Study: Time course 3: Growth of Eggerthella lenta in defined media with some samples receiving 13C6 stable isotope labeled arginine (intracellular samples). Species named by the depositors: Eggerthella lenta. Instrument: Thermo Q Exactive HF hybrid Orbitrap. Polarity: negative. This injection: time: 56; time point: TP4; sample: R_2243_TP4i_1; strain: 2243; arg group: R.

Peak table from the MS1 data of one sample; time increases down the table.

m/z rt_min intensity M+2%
326.9036 9.11 2.5e4 -
159.9392 9.11 1.6e4 -
160.8421 9.11 1.5e4 -
118.9327 9.11 1.2e4 -
171.9106 9.12 2.4e4 -
293.1762 9.12 1.6e4 -
68.0142 9.12 1.4e4 -
238.9130 9.12 1.3e4 -
449.9741 9.13 8.2e4 -
440.0182 9.13 3.7e4 -
115.8984 9.13 2.7e4 -
471.9560 9.13 2.6e4 -
435.0267 9.13 2.4e4 -
199.8512 9.13 2.1e4 -
491.9903 9.13 2.1e4 -
457.0088 9.13 1.4e4 -
87.5127 9.13 1.3e4 -
239.9034 9.13 1.3e4 -
99.9259 9.14 1.6e5 -
470.0080 9.14 3.9e4 -
446.1422 9.14 3.6e4 -
115.9426 9.14 2.2e4 -
204.9321 9.14 1.9e4 -
231.9939 9.14 1.9e4 -
148.9188 9.14 1.6e4 -
225.8974 9.14 1.4e4 -
238.8702 9.14 1.3e4 -
224.9087 9.14 1.3e4 -
212.1295 9.14 1.2e4 -
195.9059 9.15 3.4e4 -
61.9796 9.15 2.9e4 -
90.9336 9.15 1.9e4 -
132.0302 9.17 5.5e4 -
232.9446 9.17 2.4e4 -
332.8695 9.17 1.3e4 -
132.0666 9.17 1.3e4 -
159.9653 9.18 1.8e5 -
164.9570 9.18 1.4e5 -
448.0262 9.18 1.1e5 -
216.8539 9.18 7.5e4 -
421.0057 9.18 7.3e4 -
296.8201 9.18 7.1e4 -
142.9441 9.18 2.3e4 -
237.8977 9.19 1.1e5 -
123.0087 9.19 1.5e4 -
194.1821 9.21 2.8e4 -
97.9739 9.22 9.7e4 -
152.0023 9.22 7.1e4 -
392.9050 9.22 6.9e4 -
88.0405 9.22 5.3e4 -
374.8386 9.22 3.0e4 -
97.2391 9.23 6.5e4 -
80.9633 9.23 6.3e4 -
96.7012 9.23 6.0e4 -
782.8092 9.23 4.5e4 -
390.7591 9.23 2.1e4 -
79.9668 9.23 2.1e4 -
213.0735 9.23 2.1e4 -
62.9639 9.24 2.5e4 -
97.7274 9.24 1.9e4 -
158.9253 9.26 1.5e5 -
194.9570 9.26 1.4e5 -
78.9460 9.26 1.2e5 -
292.9429 9.26 6.9e4 -
212.0181 9.26 1.8e4 -
96.9647 9.27 1.6e5 -
116.0717 9.27 1.4e5 -
78.9716 9.27 1.2e5 -
178.9402 9.27 1.0e5 -
176.9778 9.27 9.7e4 -
195.9506 9.27 7.9e4 -
194.9330 9.27 6.5e4 -
392.8492 9.27 2.8e4 -
334.8800 9.27 2.3e4 -
118.0510 9.28 1.8e5 -
102.0197 9.28 1.5e5 -
194.9632 9.28 4.8e4 -
194.9273 9.28 4.0e4 -
212.0813 9.28 1.9e4 -
78.9624 9.28 1.7e4 -
512.8232 9.29 1.8e5 -
73.2313 9.29 1.1e5 -
414.8463 9.29 8.8e4 -
610.8006 9.29 8.7e4 -
176.9809 9.29 7.4e4 -
73.2327 9.29 7.3e4 -
706.8140 9.29 4.8e4 -
179.8845 9.29 3.8e4 -
196.8460 9.29 3.6e4 -
195.7155 9.29 2.5e4 -
97.7257 9.29 2.5e4 -
421.0059 9.29 2.5e4 -
490.8820 9.29 2.5e4 -
791.3237 9.29 2.4e4 -
117.0219 9.29 2.3e4 -
80.9749 9.29 2.0e4 -
78.9579 9.30 8.0e4 -
684.8320 9.30 7.4e4 -
508.9950 9.30 3.4e4 -
68.0142 9.30 1.5e4 -
